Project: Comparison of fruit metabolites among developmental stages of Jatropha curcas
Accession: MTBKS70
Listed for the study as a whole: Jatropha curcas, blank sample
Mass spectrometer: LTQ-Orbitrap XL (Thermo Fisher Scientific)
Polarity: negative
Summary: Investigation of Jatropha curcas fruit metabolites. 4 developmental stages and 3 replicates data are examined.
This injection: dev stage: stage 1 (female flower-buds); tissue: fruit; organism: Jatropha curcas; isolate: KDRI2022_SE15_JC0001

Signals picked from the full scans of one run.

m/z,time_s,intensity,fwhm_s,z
913.181,886,1.7e5,14,-
337.113,886,1.5e5,11,-
533.149,886,1.4e5,7,-
321.072,888,5.5e5,9,-
497.129,888,2.7e5,9,-
465.124,888,1.9e5,9,-
576.155,889,9.8e5,9,1
1043.244,889,2.9e5,9,1
374.156,889,2.6e5,9,-
603.134,889,2.0e5,9,1
528.164,889,1.6e5,62,-
697.210,891,8.6e5,65,-
530.150,891,3.2e5,9,1
230.066,891,2.8e5,9,-
279.108,891,2.5e5,9,-
186.077,891,2.2e5,11,-
566.126,891,2.0e5,11,-
145.050,891,2.0e5,23,-
519.154,891,1.6e5,11,-
879.259,891,1.6e5,9,-
420.143,893,3.7e5,9,1
394.107,895,9.7e5,67,-
371.097,895,2.2e5,7,-
161.045,896,1.2e6,75,-
285.108,896,2.7e5,11,-
759.197,896,2.0e5,9,-
1449.790,896,1.5e5,67,-
217.119,898,6.2e5,9,-
375.056,898,3.1e5,25,1
901.238,898,1.7e5,9,1
404.074,900,7.1e5,11,-
717.206,900,6.9e5,21,-
588.066,900,3.6e5,19,-
308.077,900,3.2e5,21,-
425.038,900,2.6e5,9,-
406.071,900,2.0e5,11,-
737.202,900,1.7e5,7,1
431.093,900,1.6e5,7,-
813.076,902,4.1e5,14,1
756.190,902,3.1e5,7,-
651.118,904,3.9e5,11,1
697.124,904,3.6e5,11,1
225.087,904,2.5e5,11,-
345.118,904,2.2e5,11,-
587.208,905,1.1e6,11,1
438.071,905,9.2e5,9,1
609.123,905,8.1e5,11,1
254.079,905,6.4e5,11,-
146.082,905,4.8e5,9,-
1036.181,905,2.7e5,9,1
281.098,905,2.4e5,11,-
264.108,905,2.1e5,11,-
256.076,905,1.7e5,11,-
913.181,907,1.0e6,11,1
161.082,907,7.4e5,9,1
309.118,907,4.5e5,9,1
129.019,907,2.5e5,12,-
244.130,907,2.1e5,9,-
301.056,907,2.1e5,11,-
248.056,909,2.9e5,21,-
279.108,911,6.8e5,11,1
345.082,911,5.9e5,9,-
369.101,911,5.6e5,19,-
401.108,911,3.3e5,9,1
206.045,911,3.1e5,21,-
590.063,911,2.7e5,19,-
718.210,911,2.5e5,21,1
278.066,911,1.4e5,11,-
321.072,912,6.1e5,9,-
258.145,912,2.9e5,9,-
700.171,912,1.5e5,7,-
169.014,914,6.4e5,11,-
680.174,914,4.8e5,7,1
1043.243,914,4.1e5,12,1
367.043,914,3.8e5,9,-
377.072,914,3.4e5,11,-
551.035,914,2.5e5,9,-
159.066,914,1.7e5,11,-
553.032,914,1.6e5,7,-
369.040,914,1.4e5,7,-
593.128,916,7.9e5,11,1
243.050,916,5.3e5,9,-
307.103,916,4.2e5,9,1
154.998,916,1.8e5,14,-
521.150,918,5.8e5,9,1
809.176,918,3.5e5,9,1
617.113,918,3.1e5,11,1
519.053,918,2.8e5,13,1
645.129,918,2.6e5,9,1
843.182,918,2.4e5,11,1
833.153,918,2.1e5,9,1
349.105,920,7.9e5,63,-
727.192,920,4.6e5,11,1
351.129,920,3.4e5,7,-
274.093,920,2.0e5,9,-
425.165,920,1.9e5,11,-
395.110,920,1.9e5,63,-
315.071,920,1.7e5,12,-
293.123,921,3.7e5,9,-
373.113,921,3.7e5,7,-
439.054,921,2.7e5,9,-
660.396,921,1.8e5,67,1
755.181,923,1.5e5,9,-
261.007,925,8.4e5,9,-
576.155,925,6.0e5,9,1
377.108,925,3.4e5,9,-
530.150,925,1.8e5,9,-
480.143,927,7.1e5,9,1
795.173,927,2.9e5,9,1
710.195,927,2.5e5,10,1
630.111,927,2.5e5,9,-
662.192,927,2.4e5,7,-
351.003,927,1.5e5,9,-
613.176,928,2.0e5,8,-
961.360,928,1.9e5,10,1
263.077,928,1.8e5,7,-
1128.302,930,2.8e5,7,1
1168.167,930,2.1e5,13,1
1238.350,932,1.8e5,7,1
867.230,933,9.4e5,8,1
1106.308,933,8.3e5,8,1
248.056,933,8.0e5,12,1
1086.312,933,5.1e5,10,1
957.172,933,3.4e5,10,1
1186.178,933,2.7e5,13,1
592.061,933,2.1e5,13,-
619.187,933,1.8e5,7,1
1355.874,933,1.7e5,7,1
533.150,935,5.6e5,8,1
431.093,935,5.4e5,12,1
458.093,935,3.7e5,12,-
1200.193,935,2.8e5,12,1
188.035,935,1.9e5,12,-
466.065,935,1.7e5,15,-
160.040,935,1.7e5,12,-
325.092,935,1.4e5,7,-
743.202,937,8.1e5,10,1
813.077,937,3.3e5,12,1
175.025,937,3.0e5,17,-
478.128,937,2.9e5,22,1
465.103,938,2.9e5,10,1
301.056,938,2.1e5,9,-
169.014,940,4.5e5,9,-
519.053,940,2.4e5,9,-
698.192,940,2.2e5,7,1
345.082,940,2.0e5,9,-
479.082,940,1.6e5,9,1
329.087,942,8.5e5,7,1
576.155,942,5.0e5,11,1
885.243,942,3.5e5,9,1
541.082,942,3.1e5,9,1
678.196,942,2.5e5,9,1
530.150,942,1.9e5,11,-
161.082,942,1.8e5,11,-
167.035,942,1.8e5,7,-
536.103,942,1.7e5,9,-
365.064,942,1.5e5,9,-
549.056,942,1.4e5,7,-
359.097,944,7.9e5,9,-
313.092,944,1.9e5,7,-
409.134,944,1.5e5,7,-
662.200,944,1.4e5,11,-
897.186,945,5.4e5,9,1
601.118,945,2.8e5,9,1
582.189,945,2.4e5,7,-
245.114,945,2.3e5,9,-
702.169,945,2.1e5,9,1
553.576,945,1.7e5,9,2
161.045,947,9.5e5,29,-
259.129,947,6.0e5,9,-
495.077,947,1.5e5,7,-
305.066,949,1.0e6,9,-
611.139,949,8.8e5,9,1
525.034,949,8.2e5,9,1
341.043,949,7.3e5,9,1
189.077,949,4.4e5,9,-
651.119,949,2.7e5,16,1
368.061,949,2.1e5,9,-
565.202,949,1.9e5,7,-
647.115,949,1.6e5,5,-
739.186,951,4.7e5,9,1
591.097,951,3.4e5,7,1
151.040,951,1.8e5,11,-
285.025,952,1.0e6,11,1
133.014,952,3.1e5,16,-
451.123,954,6.9e5,9,1
593.171,954,2.0e5,7,-
795.174,956,2.1e5,11,1
949.187,956,1.8e5,11,1
425.165,956,1.4e5,9,-
593.128,958,1.2e6,11,1
631.129,958,1.9e5,11,-
391.087,958,1.7e5,12,-
917.234,958,1.7e5,9,1
315.071,958,1.6e5,11,-
963.239,958,1.6e5,11,1
694.190,959,3.0e5,9,-
381.059,959,2.6e5,9,-
183.030,959,2.3e5,9,-
350.097,959,1.9e5,59,-
